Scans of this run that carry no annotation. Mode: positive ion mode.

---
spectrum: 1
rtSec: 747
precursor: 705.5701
masses: [293.2101, 383.3136, 409.3390, 411.3463, 449.3253, 587.4761, 702.4891, 702.5389, 703.5544, 705.5685]
heights: [15, 4, 6, 5, 4, 6, 4, 5, 100, 99]

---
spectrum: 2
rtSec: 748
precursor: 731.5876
masses: [319.2249, 321.2430, 322.2480, 475.3346, 615.5034, 616.5000, 729.5699, 731.5861]
heights: [14, 10, 4, 6, 5, 4, 99, 100]

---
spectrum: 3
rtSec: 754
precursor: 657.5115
masses: [353.2697, 355.2855, 356.2928, 375.2514, 377.2730, 409.3451, 431.3118, 547.4735, 548.4745, 569.4579, 591.5009, 592.5099, 657.5116]
heights: [9, 11, 4, 6, 4, 5, 4, 12, 5, 5, 19, 9, 100]

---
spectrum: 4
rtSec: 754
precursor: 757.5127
masses: [309.2849, 311.2930, 591.4911, 755.4744, 755.5828, 757.5095]
heights: [6, 6, 5, 9, 17, 100]

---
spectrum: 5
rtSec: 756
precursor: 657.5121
masses: [355.2860, 356.2903, 377.2610, 407.3198, 429.2969, 547.4788, 548.4866, 549.4772, 569.4603, 570.4611, 591.5051, 592.5004, 657.5107]
heights: [10, 3, 5, 5, 4, 7, 3, 2, 5, 2, 15, 6, 100]

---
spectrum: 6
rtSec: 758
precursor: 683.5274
masses: [381.3004, 617.4076, 617.5125, 618.5215, 619.5132, 683.5255]
heights: [7, 6, 100, 33, 11, 74]

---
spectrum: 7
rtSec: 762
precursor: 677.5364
masses: [95.0881, 155.0669, 327.2557, 355.2826, 419.2797, 421.2937, 449.3241, 523.4753, 524.4750, 545.4586, 551.5058, 573.4957, 675.5240, 677.5378]
heights: [5, 9, 8, 7, 5, 13, 7, 20, 6, 17, 10, 7, 24, 100]

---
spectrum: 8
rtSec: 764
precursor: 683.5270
masses: [95.0878, 383.3222, 405.2997, 573.4893, 574.4962, 617.5100, 619.5156, 683.5254]
heights: [5, 8, 10, 6, 6, 13, 6, 100]

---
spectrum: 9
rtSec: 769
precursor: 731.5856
masses: [293.2039, 294.2143, 321.2421, 411.3495, 439.3795, 453.3660, 473.3241, 475.3407, 575.5042, 615.5027, 616.5002, 729.5641, 731.5836]
heights: [2, 2, 13, 5, 2, 2, 2, 7, 2, 6, 3, 15, 100]

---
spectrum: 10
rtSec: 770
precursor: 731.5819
masses: [293.2100, 321.2428, 411.3481, 439.3871, 475.3394, 476.3433, 503.3735, 559.4326, 615.4976, 616.5096, 729.5702, 731.5833]
heights: [8, 10, 6, 2, 9, 2, 2, 4, 4, 2, 11, 100]

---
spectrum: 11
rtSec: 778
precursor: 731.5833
masses: [321.2421, 322.2447, 323.2578, 411.3481, 412.3493, 433.3352, 447.3080, 475.3390, 477.3575, 587.4692, 615.5068, 643.5334, 729.5670, 731.5819]
heights: [19, 5, 5, 7, 3, 3, 4, 3, 5, 2, 4, 3, 7, 100]

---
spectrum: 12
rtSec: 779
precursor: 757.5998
masses: [319.2244, 321.2361, 437.3611, 475.3425, 477.3607, 501.3516, 614.4916, 619.4911, 620.4960, 641.5117, 691.5583, 755.4607, 755.5579, 757.5961]
heights: [9, 6, 5, 5, 3, 3, 2, 8, 5, 4, 3, 4, 3, 100]

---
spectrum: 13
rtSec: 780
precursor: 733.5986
masses: [293.2069, 321.2405, 322.2455, 323.2590, 411.3484, 447.3101, 475.3409, 477.3496, 615.4887, 617.5140, 671.5225, 730.5618, 731.5816, 733.5981]
heights: [3, 11, 3, 3, 5, 3, 4, 3, 3, 3, 4, 4, 85, 100]

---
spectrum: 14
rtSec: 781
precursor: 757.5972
masses: [319.2215, 321.2392, 365.1038, 437.3740, 438.3628, 439.3728, 475.3415, 477.3495, 501.3496, 619.4895, 691.5513, 755.4588, 755.5834, 757.5984]
heights: [9, 8, 3, 3, 3, 2, 2, 2, 3, 2, 7, 3, 4, 100]

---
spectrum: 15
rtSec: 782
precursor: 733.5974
masses: [321.2393, 322.2410, 323.2562, 411.3479, 412.3581, 439.3758, 475.3425, 477.3529, 561.4504, 615.4925, 617.5249, 731.4752, 731.5829, 733.5975]
heights: [7, 2, 5, 6, 3, 3, 8, 2, 3, 3, 4, 2, 93, 100]

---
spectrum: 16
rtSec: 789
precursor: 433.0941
masses: [90.9781, 158.9646, 177.0205, 184.8895, 185.0440, 203.0535, 226.9509, 268.0594, 365.1077, 366.1100, 367.1095]
heights: [37, 50, 4, 13, 6, 28, 31, 4, 100, 20, 5]

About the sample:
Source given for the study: food fermentation metagenome
MS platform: maXis
Study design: Untargeted LC-MS/MS metabolomics of a plate of fermented food samples (pickles, yogurt, tempeh, miso, bread, chocolate, salami and others) from the Global FoodOmics project. Samples are ethanol extracts with no designed treatment comparison; foods differ by type.
Preparation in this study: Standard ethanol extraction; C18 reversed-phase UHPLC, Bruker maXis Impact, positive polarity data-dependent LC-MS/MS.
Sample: method: maXis Impact, C18 RP-UHPLC, positive mode LC-MS/MS; extract: ethanol
Dataset: GFOP - Food - Plate4 fermented
